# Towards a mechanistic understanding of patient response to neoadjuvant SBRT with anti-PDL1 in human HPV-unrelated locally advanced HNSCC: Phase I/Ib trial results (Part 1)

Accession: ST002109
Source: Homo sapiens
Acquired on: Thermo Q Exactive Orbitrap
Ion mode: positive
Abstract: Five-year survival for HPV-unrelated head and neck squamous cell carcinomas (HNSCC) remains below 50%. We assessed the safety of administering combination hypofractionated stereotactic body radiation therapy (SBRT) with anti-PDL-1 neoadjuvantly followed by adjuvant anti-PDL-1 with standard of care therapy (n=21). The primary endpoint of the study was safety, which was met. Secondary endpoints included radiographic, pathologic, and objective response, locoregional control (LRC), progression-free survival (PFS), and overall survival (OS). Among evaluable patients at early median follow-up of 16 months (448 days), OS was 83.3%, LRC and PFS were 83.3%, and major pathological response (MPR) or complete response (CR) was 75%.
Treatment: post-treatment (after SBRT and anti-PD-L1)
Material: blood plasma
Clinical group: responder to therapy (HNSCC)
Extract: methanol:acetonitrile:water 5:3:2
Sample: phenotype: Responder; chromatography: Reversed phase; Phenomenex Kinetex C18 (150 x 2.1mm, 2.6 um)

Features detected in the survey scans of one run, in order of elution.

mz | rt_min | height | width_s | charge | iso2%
346.009 | 1.75 | 1.1e5 | 1 | - | -
161.057 | 1.75 | 1.1e5 | 1 | - | -
167.107 | 1.75 | 9.5e4 | 2 | - | -
139.988 | 1.75 | 9.2e4 | 2 | - | -
213.112 | 1.75 | 9.1e4 | 3 | - | -
184.985 | 1.75 | 9.1e4 | 2 | - | -
127.075 | 1.75 | 9.0e4 | 4 | - | -
111.519 | 1.75 | 8.5e4 | 3 | - | -
97.065 | 1.75 | 8.3e4 | 3 | - | -
156.102 | 1.75 | 8.1e4 | 3 | - | -
95.044 | 1.75 | 8.0e4 | 3 | - | -
200.972 | 1.75 | 7.9e4 | 3 | - | -
173.081 | 1.75 | 7.5e4 | 2 | - | -
199.029 | 1.75 | 7.2e4 | 3 | - | -
183.101 | 1.75 | 6.8e4 | 5 | - | -
208.039 | 1.75 | 6.5e4 | 2 | - | -
171.102 | 1.75 | 6.2e4 | 3 | - | -
195.993 | 1.75 | 6.1e4 | 2 | - | -
173.030 | 1.75 | 4.9e4 | 2 | - | -
83.081 | 1.75 | 4.8e4 | 4 | - | -
165.091 | 1.75 | 4.7e4 | 2 | - | -
476.306 | 1.76 | 2.8e5 | 2 | - | -
123.040 | 1.76 | 1.8e5 | 9 | - | -
193.122 | 1.76 | 9.8e4 | 1 | - | -
520.332 | 1.76 | 9.1e4 | 1 | - | -
163.123 | 1.76 | 8.2e4 | 1 | - | -
110.522 | 1.76 | 7.8e4 | 2 | - | -
89.060 | 1.76 | 7.4e4 | 5 | - | -
186.076 | 1.76 | 7.3e4 | 5 | - | -
131.533 | 1.76 | 5.5e4 | 2 | - | -
490.174 | 1.77 | 1.3e5 | 1 | - | -
237.133 | 1.77 | 1.2e5 | 1 | - | -
217.107 | 1.77 | 9.1e4 | 2 | - | -
287.100 | 1.77 | 1.5e5 | 1 | - | -
197.128 | 1.77 | 1.4e5 | 2 | - | -
663.857 | 1.78 | 3.4e5 | 1 | - | -
829.570 | 1.78 | 3.0e5 | 1 | - | -
829.821 | 1.78 | 2.9e5 | 2 | - | -
664.159 | 1.78 | 2.7e5 | 2 | - | -
715.609 | 1.78 | 2.0e5 | 2 | - | -
